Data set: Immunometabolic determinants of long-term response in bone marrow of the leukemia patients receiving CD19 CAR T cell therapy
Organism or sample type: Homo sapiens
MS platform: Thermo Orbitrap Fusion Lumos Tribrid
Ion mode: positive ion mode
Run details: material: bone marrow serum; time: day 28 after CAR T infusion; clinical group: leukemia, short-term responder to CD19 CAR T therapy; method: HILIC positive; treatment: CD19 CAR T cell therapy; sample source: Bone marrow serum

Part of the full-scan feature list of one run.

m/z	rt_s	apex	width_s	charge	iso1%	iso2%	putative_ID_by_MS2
537.8789	3	2.3e6	1	1	21	-
269.0994	3	6.6e6	4	1	16	4	C17H17OS+
74.0964	3	2.2e6	3	-	-	-
122.0964	4	4.3e6	3	-	-	-	C8H12N+
122.0964	7	4.3e6	4	-	-	-	C8H12N+
74.0964	7	2.0e6	5	-	-	-
199.0012	8	3.1e6	33	-	-	-
140.0019	9	1.9e6	12	-	-	-
122.0964	11	4.3e6	4	-	-	-	C8H12N+
83.0604	11	2.1e6	12	-	-	-
74.0964	16	1.8e6	8	-	-	-
122.0964	17	5.0e6	5	-	-	-	C8H12N+
124.0869	17	3.0e6	9	-	-	-
83.0603	17	2.0e6	3	1	6	-
83.0603	18	2.0e6	2	-	-	-
74.0964	20	1.8e6	3	-	-	-
83.0603	24	2.0e6	4	-	-	-
74.0964	37	1.9e6	17	1	6	-
74.0964	39	2.0e6	5	-	-	-
124.0869	40	5.1e6	2	1	6	-	C6H10N3+
83.0604	40	2.3e6	28	-	-	-
210.9931	41	5.9e6	55	-	-	-
252.0197	42	1.1e7	54	-	-	-
122.0964	42	5.8e6	25	-	-	-	C8H12N+
278.1387	46	2.5e6	56	-	-	-	C15H20NO4+
229.0038	48	2.4e6	56	-	-	-
124.0869	48	1.8e6	4	-	-	-
532.2513	49	2.0e6	60	-	-	-
74.0964	49	2.0e6	11	-	-	-
354.1005	52	2.6e6	2	1	16	-	C16H20NO6S+
475.2969	52	1.1e7	2	1	28	-
492.3234	52	4.0e6	2	-	-	-
419.2347	52	2.2e6	2	-	-	-	C24H36O4P+
680.4798	52	2.1e6	3	1	49	12
663.4533	53	7.2e6	3	1	53	11	C42H64O4P+
355.0699	54	1.1e7	3	1	24	17
628.1945	54	3.3e6	2	1	52	39
489.3126	54	2.9e6	2	1	32	-
445.1200	54	2.6e6	3	1	39	27
399.2506	54	2.2e6	60	-	-	-
371.1011	54	2.2e7	3	1	29	16
429.3727	54	1.1e7	3	-	-	-
223.0638	54	9.2e6	2	-	-	-
430.3791	54	8.8e6	3	1	28	5
554.1756	54	5.9e6	2	1	47	31
248.0590	54	4.4e6	3	-	-	-
297.0826	54	3.9e6	3	1	18	9
125.1073	54	3.1e6	56	-	-	-	C7H13N2+
299.0619	54	2.5e6	3	1	23	13
281.0511	54	2.4e6	2	-	-	-
463.1305	54	2.3e6	2	1	38	-
446.3992	55	2.1e7	2	1	31	5	C29H52NO2+
428.3887	55	7.1e6	2	1	35	-
324.3262	55	4.0e6	2	1	21	-
430.2435	56	3.6e6	2	1	20	-
288.2535	56	1.8e6	56	-	-	-	Lauryl diethanolamide, C16H33NO3 [M+H]+
369.3514	56	8.3e6	2	-	-	-	C27H45+
264.0901	56	3.2e6	2	-	-	-
281.1165	56	1.9e6	2	-	-	-
338.3418	57	1.4e7	2	1	23	-	C22H44NO+
376.2594	57	8.6e7	2	1	23	3	C21H34N3O3+
393.2861	57	4.7e7	2	1	22	-
542.4261	57	2.4e6	2	-	-	-
398.2412	57	2.1e6	2	-	-	-
376.3420	58	1.9e7	2	1	23	-
312.1596	58	8.4e6	2	1	22	-	C19H22NO3+
426.3428	58	4.2e6	2	1	19	-
484.3843	58	4.0e6	2	1	29	-
381.2976	58	2.6e6	2	1	19	-
368.3007	58	2.6e6	2	1	15	-
341.3050	59	3.6e7	2	1	22	-	C21H41O3+
359.3156	59	3.5e7	2	1	24	3	MG 18:0, C21H42O4 [M+H]+
357.3000	59	1.0e7	2	1	22	-	C21H41O4+
339.2894	59	7.8e6	2	1	23	-	C21H39O3+
265.2526	59	7.8e6	2	1	19	-
374.3266	59	7.1e6	2	1	20	-
528.4105	59	5.4e6	2	1	30	-
267.2683	59	3.8e6	2	-	-	-
466.4253	59	3.1e6	2	1	32	-
586.4526	59	2.6e6	3	-	-	-
293.2325	59	2.5e6	2	-	-	-
247.2422	59	2.1e6	2	-	-	-
688.5199	59	1.8e6	2	-	-	-
286.1439	59	1.8e8	2	1	18	2	Piperine, C17H19NO3 [M+H]+
313.2740	59	1.6e7	2	1	21	-	C19H37O3+
331.2844	59	1.4e7	2	1	20	-
470.3686	59	6.4e6	2	1	25	-	C23H52NO8+
348.3109	59	6.0e6	2	-	-	-
572.4368	59	6.0e6	3	1	31	-
141.0658	59	5.2e6	2	-	-	-
412.3270	59	4.6e6	2	1	17	-
245.1286	59	4.3e6	2	-	-	-
630.4787	59	3.5e6	2	1	32	-
201.0546	59	2.2e6	2	-	-	-
355.2843	60	8.6e7	2	1	22	-	C21H39O4+
390.3215	60	1.8e7	2	-	-	-
373.2949	60	1.6e7	2	-	-	-	C21H41O5+
514.3947	60	7.4e6	2	1	30	-
674.5047	60	3.2e6	2	1	35	-
732.5468	60	2.0e6	2	-	-	-
326.3055	60	1.9e6	2	-	-	-
350.1224	60	1.4e8	2	1	17	-
264.1595	60	6.8e7	4	1	16	1	C15H22NO3+
252.0197	60	1.4e7	3	1	10	-
281.0897	60	1.0e7	2	-	-	-
456.3531	60	7.9e6	3	1	23	-
315.1342	60	7.7e6	3	1	16	-
210.9931	60	7.4e6	3	-	-	-
398.3113	60	6.4e6	2	1	19	-
353.2682	60	5.9e6	3	1	24	-
616.4628	60	5.2e6	2	1	34	-
477.3583	60	3.8e6	3	2	57	-
395.2769	60	3.2e6	2	-	-	-
340.2693	60	3.2e6	2	-	-	-
229.0039	60	3.0e6	3	-	-	-
718.5303	60	2.8e6	2	1	44	-
382.2799	60	2.4e6	2	1	40	-
125.1073	60	2.4e6	6	-	-	-
506.3792	60	2.4e6	3	2	65	-
440.3221	60	2.3e6	3	-	-	-
557.4131	60	2.3e6	2	2	67	-
351.2529	60	2.2e6	3	-	-	-
776.5723	60	2.0e6	2	-	-	-
83.0603	60	2.0e6	5	-	-	-
149.0961	60	1.8e6	4	-	-	-
415.2117	61	9.9e7	2	1	25	5
299.1392	61	9.8e7	3	1	17	-	C17H19N2O3+
585.2698	61	4.1e7	3	1	36	8
432.2380	61	3.5e7	2	1	26	-
584.2629	61	2.2e7	3	-	-	-
224.0631	61	1.8e7	2	-	-	-
283.1078	61	1.6e7	2	1	14	-
119.0855	61	1.4e7	2	-	-	-
499.3715	61	7.6e6	2	2	54	-
558.4208	61	6.4e6	3	1	26	-
528.3924	61	5.4e6	2	2	50	-
581.2394	61	5.3e6	2	-	-	-
281.1384	61	4.8e6	2	-	-	-
327.2531	61	4.5e6	2	-	-	-
135.0804	61	4.2e6	2	-	-	-
660.4890	61	4.0e6	2	-	-	-
579.4264	61	3.6e6	2	2	60	-
448.3374	61	3.3e6	2	-	-	-
265.2010	61	3.1e6	2	-	-	-
324.2381	61	2.7e6	2	-	-	-
240.1806	62	8.5e7	2	-	-	-
521.3845	62	1.2e7	2	2	63	-
470.3505	62	1.0e7	2	-	-	-
228.1960	62	8.7e6	2	-	-	-	C13H26NO2+
500.3786	62	7.4e6	3	-	-	-
441.3297	62	4.6e6	2	2	54	-
601.4396	62	4.5e6	2	-	-	-
181.1588	62	4.4e6	3	-	-	-
561.4869	62	2.5e6	2	-	-	-
762.5566	62	2.4e6	2	-	-	-
163.1481	62	2.1e6	3	-	-	-
281.2475	62	2.5e7	2	-	-	-	C18H33O2+
279.2319	62	2.4e7	2	1	18	-	C18H31O2+
299.2583	62	2.1e7	2	-	-	-	C18H35O3+
514.3767	62	1.8e7	2	-	-	-
492.3637	62	1.7e7	2	-	-	-
543.3976	62	1.6e7	2	1	39	-
463.3428	62	1.3e7	2	-	-	-
263.2370	62	1.2e7	2	-	-	-
594.4317	62	9.8e6	2	-	-	-
442.3373	62	7.3e6	2	-	-	-
572.9204	62	5.3e6	2	-	-	-
95.0855	62	3.6e6	4	-	-	-
277.2163	62	3.6e6	4	-	-	-
405.3729	62	3.1e6	3	-	-	-
118.0651	62	2.9e6	2	-	-	-
403.3572	62	2.2e6	2	-	-	-
449.3626	62	2.1e6	2	-	-	-
109.1012	62	2.0e6	5	-	-	-
235.1809	63	2.8e9	2	1	15	1	C14H23N2O+
558.4027	63	1.5e7	2	-	-	-
485.3559	63	1.3e7	2	1	49	-
577.4824	63	1.0e7	2	-	-	-
384.2956	63	5.8e6	3	-	-	-
428.3216	63	4.3e6	2	-	-	-
435.3469	63	4.3e6	2	-	-	-
391.3570	63	2.9e6	2	-	-	-
521.4198	63	2.2e6	2	-	-	-
236.1780	63	1.1e7	4	-	-	-
309.2274	63	3.8e6	3	-	-	-
472.3475	63	3.1e6	2	-	-	-
251.1853	63	3.0e6	2	-	-	-
782.5691	64	7.9e7	2	1	49	-
758.5690	64	6.7e7	2	1	48	-	C42H81NO8P+
784.5824	64	3.1e7	2	1	39	-
760.5828	64	2.8e7	2	1	46	12
786.5996	64	2.5e7	2	1	47	17	PC 36:2, C44H84NO8P [M+H]+
780.5533	64	6.8e6	2	-	-	-	C42H80NNaO8P+
178.2881	64	6.7e6	2	-	-	-
756.5531	64	6.0e6	2	1	38	-
768.5891	64	5.0e6	2	1	52	-
794.6054	64	5.0e6	2	1	58	-	PC O-38:5, C46H84NO7P [M+H]+
732.5538	64	3.8e6	2	-	-	-
86.9520	64	1.9e6	2	-	-	-
202.2165	65	2.3e6	3	-	-	-
74.0964	65	1.9e6	9	-	-	-
75.0440	67	7.9e6	5	1	4	-
74.0600	67	6.4e6	10	1	5	-
125.1073	67	3.3e6	2	1	7	-	C7H13N2+
703.5738	67	9.6e6	6	1	44	12
701.5588	67	6.6e6	5	1	41	-	C39H78N2O6P+
310.2167	68	2.6e7	3	1	23	3	Methadone, C21H27NO [M+H]+
278.1903	68	3.4e6	3	1	24	-
265.1587	68	2.9e6	2	-	-	-
675.5429	68	2.4e6	5	1	39	10	C37H75N2O6P [M+H]+
299.1392	69	9.5e6	5	1	17	-	C17H19N2O3+
100.0756	69	4.9e6	2	-	-	-
585.2699	69	4.5e6	5	1	39	-
125.1073	69	3.3e6	3	-	-	-	C7H13N2+
74.0964	69	2.7e6	3	-	-	-
83.0603	69	2.4e6	5	-	-	-
426.3579	70	7.8e6	4	1	26	-	C25H48NO4+
75.0440	70	6.0e6	6	-	-	-
102.1277	70	2.3e6	3	-	-	-
424.3423	71	3.5e6	3	1	28	-	C25H46NO4+
366.1171	71	1.3e7	6	1	17	1
400.3421	71	2.6e6	4	1	28	-	C23H46NO4+
524.3708	72	5.3e6	3	1	34	5	LPC 18:0, C26H54NO7P [M+H]+
224.0632	72	3.2e6	6	1	12	-
75.0440	72	4.0e6	2	-	-	-
122.0964	72	3.8e6	4	-	-	-	C8H12N+
83.0603	72	2.9e6	3	-	-	-
232.0276	74	2.8e6	6	1	7	-	Paracetamol sulfate, C8H9NO5S [M+H]+
137.0709	74	2.6e6	2	-	-	-	C7H9N2O+
122.0964	75	5.8e6	3	-	-	-	C8H12N+
100.0757	78	4.3e7	13	1	6	-
152.0706	78	1.8e7	4	1	9	-
300.1014	78	1.0e7	8	1	11	4	C12H18N3O4S+
122.0964	78	7.2e6	6	-	-	-	C8H12N+
124.0869	78	2.8e6	6	-	-	-
366.1171	80	9.3e6	7	-	-	-
258.0908	82	2.8e6	14	1	11	-	C10H16N3O3S+
102.1277	82	1.9e6	9	-	-	-
299.1392	84	9.1e7	4	1	17	2
585.2703	84	4.5e7	3	1	36	7
584.2630	84	9.5e6	5	-	-	-
283.1078	84	9.5e6	3	1	18	-	C16H15N2O3+
137.0709	84	4.9e6	12	1	7	-	C7H9N2O+
581.2394	84	4.6e6	3	1	41	20
295.1081	84	1.8e6	3	1	20	-
122.0964	85	8.7e6	4	1	9	-	C8H12N+
281.2476	85	8.5e6	3	1	19	-	C18H33O2+
263.2371	85	3.4e6	3	1	18	-	C18H31O+
101.0790	85	2.5e6	4	-	-	-
297.2428	85	2.3e6	5	1	23	-	C18H33O3+
114.0913	85	2.3e6	7	-	-	-
559.4722	85	2.0e6	4	1	34	-
253.2527	85	1.9e6	3	1	19	-	C17H33O+
296.0703	85	9.8e6	3	1	14	4	Acetyl-sulfamethoxazole, C12H13N3O4S [M+H]+
279.2320	85	8.8e6	5	1	20	-	C18H31O2+
577.4827	85	5.4e6	4	1	37	-	C36H65O5+
469.3888	85	4.9e6	3	1	33	-	C28H53O5+
595.4933	85	2.9e6	3	1	38	-
575.4671	85	2.8e6	4	1	45	-	C36H63O5+
278.1387	85	2.6e6	188	1	19	-	C15H20NO4+
435.3471	85	2.2e6	3	1	29	-	C27H47O4+
532.2514	85	2.2e6	185	-	-	-
277.2163	85	2.1e6	4	1	19	-	C18H29O2+
391.3572	85	2.1e6	3	1	27	-
612.5198	85	2.0e6	3	1	38	-
579.4972	85	1.8e6	3	1	36	-
405.3730	85	1.8e6	3	1	28	-
264.1595	86	6.6e7	127	1	17	1	C15H22NO3+
399.2507	87	2.5e6	190	1	23	-
124.0869	87	2.1e6	6	-	-	-
300.1014	88	2.8e7	3	1	13	4
83.0603	88	2.9e6	6	-	-	-
123.0552	88	2.1e6	11	-	-	-	Nicotinamide, C6H6N2O [M+H]+
100.0757	89	8.8e7	2	-	-	-
315.1341	89	2.3e6	5	1	17	-	C17H19N2O4+
102.1276	89	2.0e6	6	-	-	-
100.0756	90	1.5e8	2	1	6	-	C5H10NO+
125.1073	90	5.0e6	4	1	8	-	C7H13N2+
100.0757	91	1.3e8	2	1	6	-	C5H10NO+
74.0964	92	2.7e6	12	-	-	-
102.1276	93	2.0e6	2	-	-	-
122.0964	93	5.4e6	5	-	-	-	C8H12N+
521.4198	93	2.8e6	7	1	35	-
100.0757	96	3.9e6	3	-	-	-	C5H10NO+
195.1226	96	1.9e6	42	1	10	-
83.0603	96	2.4e6	5	-	-	-
124.0869	97	2.0e6	4	-	-	-	C6H10N3+
102.1277	97	2.2e6	5	-	-	-
123.0553	98	1.2e7	5	1	7	-	Nicotinamide, C6H6N2O [M+H]+
140.1070	98	6.1e6	4	1	8	-	C8H14NO+
158.1175	98	3.6e6	4	1	9	-	C8H16NO2+
226.1803	98	2.2e6	6	1	11	-	C13H24NO2+
125.1073	99	3.8e6	17	-	-	-	C7H13N2+
74.0964	99	3.5e6	7	-	-	-
124.0869	100	1.8e6	3	-	-	-	C6H10N3+
185.1285	103	7.4e6	8	1	9	-	C9H17N2O2+
102.1277	103	2.3e6	5	-	-	-
74.0964	107	3.4e6	7	-	-	-
291.1453	110	8.0e7	6	1	15	1
74.0964	112	3.4e6	3	-	-	-
192.1594	115	4.6e6	17	-	-	-	Triisopropanolamine, C9H21NO3 [M+H]+
229.0038	119	2.1e6	108	-	-	-
74.0964	121	4.0e6	11	-	-	-
153.0658	122	9.8e6	14	1	8	1	C7H8N2O2 [M+H]+
252.0197	122	9.6e6	122	-	-	-
125.1073	123	3.0e6	12	-	-	-	C7H13N2+
154.0498	124	2.3e6	11	-	-	-	C7H8NO3+
192.1594	127	4.7e6	7	1	8	-	Triisopropanolamine, C9H21NO3 [M+H]+
74.0964	127	3.9e6	7	-	-	-
74.0964	131	3.6e6	2	-	-	-
210.9931	132	5.0e6	124	-	-	-
122.0964	133	5.4e6	6	-	-	-	C8H12N+
221.0922	133	4.7e6	61	-	-	-	C11H13N2O3+
83.0603	133	1.9e6	5	-	-	-
310.2167	134	1.1e7	9	1	21	-	Methadone, C21H27NO [M+H]+
74.0964	134	4.1e6	6	-	-	-
362.1511	135	9.0e6	23	1	19	3	Levofloxacin, C18H20FN3O4 [M+H]+
278.1903	137	2.6e6	7	1	25	-
175.0866	139	2.7e6	58	-	-	-	C10H11N2O+
74.0964	139	4.1e6	4	-	-	-
122.0964	140	5.4e6	24	-	-	-	C8H12N+
144.9822	145	1.9e6	148	-	-	-
124.0869	152	1.9e6	20	-	-	-
125.1073	153	3.1e6	87	-	-	-	C7H13N2+
290.0315	153	2.7e6	11	1	12	-
83.0603	155	2.4e6	24	-	-	-
124.0869	156	2.0e6	9	-	-	-
219.0958	157	2.4e6	28	-	-	-
218.0925	159	2.0e7	31	-	-	-	C11H12N3O2+
145.0760	159	7.2e6	20	1	9	-
192.1594	159	1.9e6	10	-	-	-	Triisopropanolamine, C9H21NO3 [M+H]+
102.1277	164	2.9e6	73	-	-	-	C6H16N+
269.0994	167	2.8e6	47	1	20	-	C17H17OS+
83.0603	167	2.1e6	5	-	-	-
83.0603	168	2.1e6	2	-	-	-
124.0869	173	1.9e6	4	-	-	-
83.0603	177	2.2e6	9	-	-	-
124.0869	177	2.0e6	5	-	-	-
83.0603	182	2.3e6	6	-	-	-
124.0869	183	1.9e6	6	-	-	-
124.0869	187	1.8e6	6	-	-	-
83.0603	189	2.2e6	5	-	-	-
766.5741	198	1.9e6	17	1	57	-	PC O-36:5, C44H80NO7P [M+H]+
122.0964	202	5.5e6	31	-	-	-	C8H12N+
794.6051	202	1.9e6	18	-	-	-	PC O-38:5, C46H84NO7P [M+H]+
83.0603	204	2.0e6	6	-	-	-
768.5895	208	1.8e6	18	1	44	21	PC O-36:4, C44H82NO7P [M+H]+
102.1277	208	2.7e6	2	-	-	-	C6H16N+
122.0964	212	5.6e6	4	-	-	-	C8H12N+
125.1073	213	2.5e6	4	-	-	-	C7H13N2+
782.5691	214	2.7e7	17	1	50	-
780.5534	216	2.1e6	17	1	56	-	C44H78NO8P [M+H]+
122.0965	219	5.1e6	5	1	12	-	C8H12N+
124.0869	219	1.8e6	12	-	-	-
785.5872	220	5.2e6	17	-	-	-
786.5994	220	1.1e7	17	-	-	-	PC 36:2, C44H84NO8P [M+H]+
784.5828	222	1.0e7	20	-	-	-
125.1073	222	2.8e6	8	-	-	-	C7H13N2+
74.0964	222	6.9e6	5	-	-	-
122.0964	222	5.8e6	5	-	-	-	C8H12N+
787.6032	222	5.3e6	17	1	43	14
124.0869	224	2.0e6	4	-	-	-
761.5872	226	6.6e6	18	-	-	-
125.1073	226	2.9e6	3	-	-	-	C7H13N2+
122.0964	227	5.8e6	6	-	-	-	C8H12N+
124.0869	227	1.9e6	3	1	12	-
760.5827	229	1.5e7	18	-	-	-	PC 34:1, C42H82NO8P [M+H]+
122.0965	229	5.1e6	3	-	-	-	C8H12N+
758.5690	230	3.8e7	15	1	46	-	PC 34:2, C42H80NO8P [M+H]+
756.5534	230	2.2e6	19	-	-	-	PC 34:3, C42H78NO8P [M+H]+
762.5907	230	1.8e6	18	-	-	-
124.0869	231	2.0e6	3	-	-	-
83.0603	234	2.2e6	27	-	-	-
102.1277	235	3.1e6	41	-	-	-	C6H16N+
124.0869	235	2.1e6	3	-	-	-
83.0603	236	2.2e6	3	-	-	-
732.5534	236	2.4e6	16	1	44	-
122.0964	237	5.5e6	9	-	-	-	C8H12N+
125.1073	239	2.9e6	31	-	-	-	C7H13N2+
124.0869	239	2.2e6	6	-	-	-
114.0661	239	5.0e6	5	-	-	-
202.1801	242	7.7e6	14	1	13	-	4-Hydroxy-1-(2-hydroxyethyl)-2,2,6,6-tetramethylpiperidine, C11H23NO2 [M+H]+
83.0603	244	2.2e6	4	-	-	-
114.0663	246	3.9e7	2	-	-	-	C4H8N3O+
74.0964	247	7.8e6	48	-	-	-
83.0603	248	2.0e6	10	-	-	-
122.0963	248	5.0e6	2	-	-	-	C8H12N+
115.0630	252	2.8e6	4	-	-	-
122.0963	255	4.5e6	3	-	-	-	C8H12N+
136.0480	255	2.1e6	2	-	-	-
122.0963	256	4.5e6	4	-	-	-	C8H12N+
83.0603	257	2.0e6	8	-	-	-
114.0614	260	2.8e6	6	-	-	-
114.0662	266	4.9e8	2	-	-	-	C4H8N3O+
114.0614	268	2.9e6	9	-	-	-
124.0869	270	2.2e6	19	-	-	-
227.1252	271	4.5e7	20	1	8	-	C8H15N6O2+
136.0481	271	3.6e6	18	-	-	-
114.0662	272	6.0e8	7	1	0	-	C4H8N3O+
115.0691	272	2.7e7	22	1	2	-
